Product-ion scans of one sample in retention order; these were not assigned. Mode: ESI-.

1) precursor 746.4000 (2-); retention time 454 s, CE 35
strong (>30%): 173.4635 746.3892
medium (5-30%): 85.9393 127.0505 128.0345 130.0865 173.4730 175.4675 223.1069 223.5314 232.1081 307.6217 357.8924 365.1905 405.9466 683.3732 701.8641 702.3630 716.3735 724.3828 821.0772 960.0279

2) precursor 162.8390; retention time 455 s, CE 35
strong (>30%): 162.8381
medium (5-30%): 63.8942 119.0490

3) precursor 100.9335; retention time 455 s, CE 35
strong (>30%): 52.1343 52.5064 54.9236 71.2307 82.7922 99.1746

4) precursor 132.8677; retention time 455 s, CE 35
strong (>30%): 100.9330 115.9200 132.8670
medium (5-30%): 99.9250 102.9313 115.0028
weak (<5%): 56.9406 115.1092

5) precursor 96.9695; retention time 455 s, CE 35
strong (>30%): 78.9584 79.9568
weak (<5%): 94.0373

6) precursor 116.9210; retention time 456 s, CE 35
strong (>30%): 99.9251
weak (<5%): 73.0290 100.9253

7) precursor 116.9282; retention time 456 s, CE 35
strong (>30%): 99.9251 116.9277
weak (<5%): 73.0288 100.9253

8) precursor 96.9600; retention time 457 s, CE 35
strong (>30%): 78.9584 79.9568 96.9595
weak (<5%): 93.9375

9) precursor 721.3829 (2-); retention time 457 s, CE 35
strong (>30%): 325.1861 712.3732 721.3814
medium (5-30%): 127.0502 128.0344 153.0770 153.3279 158.1469 173.4658 179.1179 231.9325 241.1180 299.1033 407.3156 459.9459 543.6786 631.3386 660.3489 697.3680 699.3281 712.8726 824.4897

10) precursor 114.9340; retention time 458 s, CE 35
strong (>30%): 97.9307 114.9334
medium (5-30%): 50.9113 85.0369

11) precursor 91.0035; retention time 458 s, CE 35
strong (>30%): 57.9865 66.4052 72.1914 76.5300 83.4934

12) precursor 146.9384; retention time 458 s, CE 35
strong (>30%): 61.9878 102.9312 102.9480
medium (5-30%): 97.0160 121.9583 140.0958

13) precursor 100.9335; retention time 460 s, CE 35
strong (>30%): 50.8785 53.9385 58.4378 60.1654 66.8937 77.8256 80.6486 83.8158 84.5679

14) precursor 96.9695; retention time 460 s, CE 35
strong (>30%): 78.9585 79.9567
weak (<5%): 72.3933 90.6778

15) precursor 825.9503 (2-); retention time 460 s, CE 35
strong (>30%): 145.0973 825.9445
medium (5-30%): 70.9855 94.3509 113.0711 165.1014 166.0868 173.4651 183.1125 187.0533 209.0920 217.0644 227.1018 283.1224 301.1321 331.1432 431.7577 536.8096 816.9371 998.0281 1599.4735 1600.7698

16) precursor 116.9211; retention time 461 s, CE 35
strong (>30%): 99.9251
weak (<5%): 73.0289 100.9253

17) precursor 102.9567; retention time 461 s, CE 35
strong (>30%): 52.2384 53.1831 53.6856 57.9073 67.4018 84.8620 94.5317

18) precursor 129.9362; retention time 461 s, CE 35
strong (>30%): 61.9878 88.0398
medium (5-30%): 68.9632 72.9693

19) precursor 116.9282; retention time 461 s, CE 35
strong (>30%): 99.9251 116.9278
weak (<5%): 100.9253

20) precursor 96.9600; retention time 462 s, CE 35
strong (>30%): 78.9584 79.9567 96.9595
weak (<5%): 80.0234

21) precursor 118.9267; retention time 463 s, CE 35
strong (>30%): 101.9235 118.9260
medium (5-30%): 101.9293

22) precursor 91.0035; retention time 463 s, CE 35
strong (>30%): 57.3775 60.0362 60.5968 85.2617

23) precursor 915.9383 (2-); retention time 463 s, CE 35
strong (>30%): 145.0975 173.4623 173.4723 185.0711 265.1082 915.9305
medium (5-30%): 128.0345 130.0614 136.0507 142.0648 162.0551 173.4555 174.0536 175.0615 189.1132 197.0703 236.1031 250.1293 266.1108 292.0966 397.1965 1753.8120

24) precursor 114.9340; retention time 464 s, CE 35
strong (>30%): 97.9307 114.9333
medium (5-30%): 60.9678 113.1113

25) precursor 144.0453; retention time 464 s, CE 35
strong (>30%): 144.0446
medium (5-30%): 51.9839 97.5163 140.6248
weak (<5%): 73.4073

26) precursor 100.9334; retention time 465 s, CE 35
strong (>30%): 54.0208 54.2782 55.9328 60.1456 62.7481 79.2862 81.3640 95.0310

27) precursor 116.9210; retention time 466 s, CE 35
strong (>30%): 99.9251
weak (<5%): 73.0288 100.9253

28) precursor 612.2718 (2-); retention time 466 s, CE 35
strong (>30%): 568.2419 612.2683
medium (5-30%): 130.0865 162.0550 173.4665 236.1029 261.1266 266.1131 538.2329
weak (<5%): 63.1374 68.0293 119.0494 130.0613 132.1235 219.0755 248.1040 293.1237 318.1476 331.1793 388.2014 496.8578 568.3121

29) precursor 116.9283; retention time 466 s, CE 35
strong (>30%): 99.9251 116.9278
weak (<5%): 100.9252

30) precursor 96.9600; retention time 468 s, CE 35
strong (>30%): 78.9585 79.9567 96.9595
weak (<5%): 51.1795 68.4588 91.7536

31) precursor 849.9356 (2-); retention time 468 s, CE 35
strong (>30%): 128.0344 173.4696 277.1182 397.2547 849.9356
medium (5-30%): 56.3225 63.4995 70.4782 76.4380 105.0285 175.1471 191.2247 201.5280 261.8950 271.9265 364.7177 551.3264 741.3064 810.7094 834.9184 1196.0023 1453.5177

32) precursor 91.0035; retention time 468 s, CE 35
strong (>30%): 56.1352 61.1340 73.9192 74.8728 86.1686 86.5451 88.7289 89.3735

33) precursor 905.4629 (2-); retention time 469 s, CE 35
strong (>30%): 127.0504 145.0607 173.4635 173.4732 265.1291 389.1815 905.4575
medium (5-30%): 96.0084 113.0347 119.0493 128.0344 129.1022 153.0294 153.0659 155.5554 170.0562 226.1547 255.1452 283.1398 410.1664 427.1925 890.4445

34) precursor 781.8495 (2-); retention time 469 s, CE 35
strong (>30%): 87.0557 96.0082 109.0162 129.0662 173.4694 181.0970 225.0869 311.1704 339.1650 781.8431
medium (5-30%): 113.0713 128.0341 145.0974 155.1179 212.1395 224.1392 256.1292 515.2583 659.7922 708.7869 772.3367 772.8376

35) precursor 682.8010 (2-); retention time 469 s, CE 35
strong (>30%): 682.7964
medium (5-30%): 173.4706 588.7589 599.7452 645.7768 667.7936
weak (<5%): 75.8657 111.4034 113.0348 130.0607 273.0291 389.2740 503.7037 528.5366 654.9067 659.8368 660.7827 668.2946 882.2155 933.4542 1226.0225 1298.2002

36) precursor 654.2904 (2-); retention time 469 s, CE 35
strong (>30%): 616.3273 639.2806 654.2855
medium (5-30%): 74.0241 113.0347 127.0503 173.4631 173.4719 186.1229 210.1236 228.1341 233.1799 243.1448 297.7991 304.9655 415.7957 503.2131 525.2660 542.2892 572.2950 617.2672 618.3317

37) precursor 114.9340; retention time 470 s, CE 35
strong (>30%): 97.9306 114.9334
medium (5-30%): 69.0330 87.0037 105.0604

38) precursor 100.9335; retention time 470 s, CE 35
strong (>30%): 50.2685 51.0129 53.2302 54.1132 54.5532 56.0410 57.5464 64.7260 66.7237 69.8179 70.5221 74.6748 86.6739 91.6937 93.2456

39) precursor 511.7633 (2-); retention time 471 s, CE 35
strong (>30%): 511.7600
medium (5-30%): 127.0505 145.0610 208.1082 226.1186 396.6790 456.2805 469.2393
weak (<5%): 56.8617 128.0346 165.1024 166.0865 196.1445 209.0921 211.1442 240.1342 258.1448 311.1712 338.1343 355.1607 502.7552 554.2806

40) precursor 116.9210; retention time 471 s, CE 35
strong (>30%): 99.9252
weak (<5%): 73.0290 100.9253

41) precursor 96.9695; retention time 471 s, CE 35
strong (>30%): 78.9585 79.9568
weak (<5%): 62.0670

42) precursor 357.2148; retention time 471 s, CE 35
strong (>30%): 78.9585 96.9690
medium (5-30%): 103.8543 130.0863 143.1177 166.1590 180.0662 190.2263 256.2023 320.3427 357.2124

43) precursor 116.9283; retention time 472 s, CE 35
strong (>30%): 99.9252 116.9278
weak (<5%): 100.9254

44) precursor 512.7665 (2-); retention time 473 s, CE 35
strong (>30%): 208.1082 226.1185 512.7629
medium (5-30%): 127.0506 128.0345 145.0609 165.1024 166.0861 173.4700 209.0923 209.1115 227.1222 397.1807 397.6827 456.2816 457.2847 469.2394 470.2426
weak (<5%): 240.1347 355.1606 396.6789 503.2561

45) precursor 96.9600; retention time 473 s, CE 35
strong (>30%): 78.9585 79.9568 96.9595
weak (<5%): 52.9745

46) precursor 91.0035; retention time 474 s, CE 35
strong (>30%): 50.1346 58.8275 63.7053 64.5835 66.3065 88.8570

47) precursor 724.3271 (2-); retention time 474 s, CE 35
strong (>30%): 115.0505 724.3222
medium (5-30%): 113.0713 145.0609 164.0708 181.0971 224.1392 339.1660 403.1972 715.3172
weak (<5%): 73.0401 80.4793 96.0085 97.0402 127.0505 128.0347 147.0444 180.1021 195.1129 277.1660 359.2063 472.1958

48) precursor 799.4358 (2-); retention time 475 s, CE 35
strong (>30%): 799.4307
medium (5-30%): 88.8249 127.0506 128.0348 145.0608 173.4682 198.1235 227.1181 245.1284 278.1862 355.1751 373.1862 441.2094 790.3157 790.4226
weak (<5%): 113.0349 138.0551 181.0972 208.1072 226.1184 300.2027 764.3899

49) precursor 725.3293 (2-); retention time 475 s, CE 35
strong (>30%): 115.0506 725.3240
medium (5-30%): 73.0400 96.0083 97.0400 113.0712 127.0505 128.0344 145.0610 147.0439 148.7837 148.7926 164.0707 180.1018 181.0971 195.1124 224.1392 237.1342 339.1661 715.8178 716.3195
weak (<5%): 240.1345

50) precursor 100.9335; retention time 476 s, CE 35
strong (>30%): 50.8760 86.4193

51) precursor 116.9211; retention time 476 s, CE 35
strong (>30%): 99.9252
medium (5-30%): 100.9253
weak (<5%): 73.0290

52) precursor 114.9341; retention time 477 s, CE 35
strong (>30%): 97.9307 114.9334
medium (5-30%): 76.9478 91.0392

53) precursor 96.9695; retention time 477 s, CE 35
strong (>30%): 78.9585
medium (5-30%): 79.9567
weak (<5%): 53.7831 54.2656 60.5661 75.5647

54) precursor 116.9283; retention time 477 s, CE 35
strong (>30%): 99.9251 116.9278
weak (<5%): 73.0290 100.9253

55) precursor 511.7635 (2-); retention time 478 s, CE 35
strong (>30%): 511.7603
medium (5-30%): 128.0345 145.0609 173.4708 208.1082 209.0920 226.1184 456.2796 469.2407 502.7570
weak (<5%): 127.0506 165.1020 166.0857 196.1436 211.1436 228.1275 235.8602 254.8777 333.2147 396.6790 538.8923 724.5748

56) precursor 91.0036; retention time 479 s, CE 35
strong (>30%): 55.9993 62.1631 73.2489 77.1010 78.5344 83.8271

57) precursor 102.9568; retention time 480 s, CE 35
strong (>30%): 57.7597 59.5335 63.5170 68.1352 68.6766 84.4875 93.7272 95.0286

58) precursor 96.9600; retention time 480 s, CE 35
strong (>30%): 78.9584 79.9567 96.9594
weak (<5%): 69.9296

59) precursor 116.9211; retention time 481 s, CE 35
strong (>30%): 99.9251
medium (5-30%): 100.9252
weak (<5%): 73.0289

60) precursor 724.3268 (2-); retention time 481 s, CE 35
strong (>30%): 724.3215
medium (5-30%): 67.3810 73.0401 97.0398 100.7522 113.0713 115.0506 128.0344 145.0606 164.0707 173.4658 181.0966 199.9740 225.9559 234.5180 238.0955 241.1181 339.1650 500.6081 715.3148 812.8299 960.2031

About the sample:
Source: Homo sapiens
MS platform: Thermo Fusion Tribrid Orbitrap
Study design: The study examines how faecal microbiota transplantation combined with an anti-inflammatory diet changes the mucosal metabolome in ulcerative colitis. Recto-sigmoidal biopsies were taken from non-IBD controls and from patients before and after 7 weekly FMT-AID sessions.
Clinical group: non-IBD control
Treatment: none (non-IBD control)
Material: colon biopsy
Sample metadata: chromatography: Reversed phase; ACQUITY UPLC CSH C18 (100 x 1 mm, 1.7 um); sample source: Biopsy
Title: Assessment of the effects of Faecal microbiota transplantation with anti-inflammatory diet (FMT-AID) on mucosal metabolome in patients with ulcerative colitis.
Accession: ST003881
